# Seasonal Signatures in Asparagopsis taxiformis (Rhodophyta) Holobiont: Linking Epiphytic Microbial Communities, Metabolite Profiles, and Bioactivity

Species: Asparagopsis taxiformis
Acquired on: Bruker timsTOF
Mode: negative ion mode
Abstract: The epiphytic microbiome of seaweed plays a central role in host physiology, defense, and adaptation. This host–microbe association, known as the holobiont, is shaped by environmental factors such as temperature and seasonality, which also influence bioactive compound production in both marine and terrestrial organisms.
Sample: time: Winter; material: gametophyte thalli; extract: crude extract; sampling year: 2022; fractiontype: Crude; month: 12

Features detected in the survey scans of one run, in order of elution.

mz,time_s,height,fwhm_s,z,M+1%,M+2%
707.2910,423,3.6e3,6,-,-,-
565.0348,424,4.1e3,6,-,-,-
126.9361,424,2.3e3,46,-,-,-
721.3057,426,3.5e3,5,-,-,-
531.3179,427,4.7e3,5,-,-,-
365.1753,428,4.5e3,6,-,-,-
709.3485,428,2.9e3,5,-,-,-
467.1070,428,2.7e3,7,-,-,-
445.1253,428,2.0e3,10,-,-,-
449.1594,428,1.8e3,9,-,-,-
397.2270,430,4.0e3,5,-,-,-
471.1411,430,2.4e3,9,-,-,-
317.2125,430,1.8e3,12,-,-,-
285.1562,431,3.9e3,8,-,-,-
569.3186,431,3.0e3,7,-,-,-
591.3011,431,1.9e3,5,-,-,-
182.8253,431,1.6e3,21,-,-,-
714.9303,432,2.1e3,7,-,-,-
128.9330,432,1.7e3,36,-,-,-
100.9859,433,1.3e3,24,-,-,-
356.9614,434,3.7e3,5,-,-,-
353.9657,434,3.3e3,4,-,-,-
422.9049,434,1.8e3,4,-,-,-
326.2702,435,4.4e3,5,-,-,-
242.7902,435,3.7e3,9,-,-,-
240.7925,435,2.5e3,16,-,-,-
188.9056,435,1.3e3,8,-,-,-
319.2309,436,2.3e3,17,-,-,-
353.2166,436,1.7e3,5,-,-,-
579.2934,437,2.8e3,4,-,-,-
681.3532,437,2.1e3,4,-,-,-
204.9138,438,1.5e3,17,-,-,-
371.4480,443,4.7e3,6,-,-,-
675.3582,443,4.4e3,6,-,-,-
299.2599,443,1.5e3,9,-,-,-
759.3409,444,4.3e3,6,-,-,-
379.1929,444,2.5e3,6,-,-,-
679.3394,444,2.2e3,6,-,-,-
291.1644,444,2.2e3,8,-,-,-
331.2286,444,1.3e3,9,-,-,-
734.9114,446,4.1e3,11,-,-,-
686.9247,446,2.4e3,9,-,-,-
736.9075,447,1.8e3,7,-,-,-
583.3166,448,4.9e3,6,-,-,-
597.0420,448,4.9e3,6,-,-,-
593.0483,448,4.2e3,6,-,-,-
699.3652,448,3.1e3,6,-,-,-
599.0373,448,2.4e3,5,-,-,-
785.3735,448,2.0e3,4,-,-,-
688.9230,449,3.1e3,9,-,-,-
644.9725,449,2.2e3,8,-,-,-
447.1408,449,1.9e3,4,-,-,-
642.9747,451,2.9e3,13,-,-,-
313.2386,451,2.5e3,7,-,-,-
457.7414,451,2.0e3,14,-,-,-
669.9947,451,1.7e3,8,-,-,-
351.2545,453,4.4e3,4,-,-,-
799.3898,453,2.1e3,5,-,-,-
867.2693,453,2.0e3,4,-,-,-
645.3425,453,1.9e3,4,-,-,-
243.1971,454,3.7e3,49,-,-,-
701.2990,455,1.9e3,4,-,-,-
381.2320,457,4.5e3,5,-,-,-
718.3156,457,1.4e3,11,-,-,-
298.2474,458,1.8e3,8,-,-,-
377.1701,458,1.3e3,6,-,-,-
275.2019,459,2.3e3,4,-,-,-
805.2339,459,1.8e3,4,-,-,-
478.2940,460,4.0e3,8,-,-,-
417.2107,460,2.9e3,9,-,-,-
377.2467,460,2.1e3,4,-,-,-
321.2444,461,2.3e3,8,-,-,-
267.2335,461,1.3e3,8,-,-,-
554.3470,464,3.8e3,7,-,-,-
617.0246,464,3.7e3,5,-,-,-
321.2108,464,3.1e3,5,-,-,-
613.0304,464,2.4e3,5,-,-,-
615.0274,465,4.4e3,6,-,-,-
413.2919,465,4.0e3,6,-,-,-
290.7761,465,3.6e3,13,-,-,-
896.7841,465,3.3e3,7,-,-,-
772.8684,465,2.4e3,6,-,-,-
806.8455,465,1.9e3,4,-,-,-
804.8488,465,1.7e3,6,-,-,-
517.0606,465,1.4e3,5,-,-,-
368.3179,466,4.1e3,7,-,-,-
565.0716,466,3.4e3,6,-,-,-
898.7814,466,2.8e3,6,-,-,-
515.0632,466,2.4e3,8,-,-,-
563.0742,466,2.4e3,4,-,-,-
402.3021,466,2.2e3,4,-,-,-
567.0697,466,2.2e3,6,-,-,-
850.7962,466,2.0e3,6,-,-,-
679.3045,466,1.8e3,4,-,-,-
299.2029,467,3.1e3,5,-,-,-
661.0141,468,4.3e3,5,-,-,-
736.9270,468,1.7e3,7,-,-,-
263.1657,469,3.1e3,4,-,-,-
657.0202,469,2.8e3,6,-,-,-
611.0124,469,2.5e3,8,-,-,-
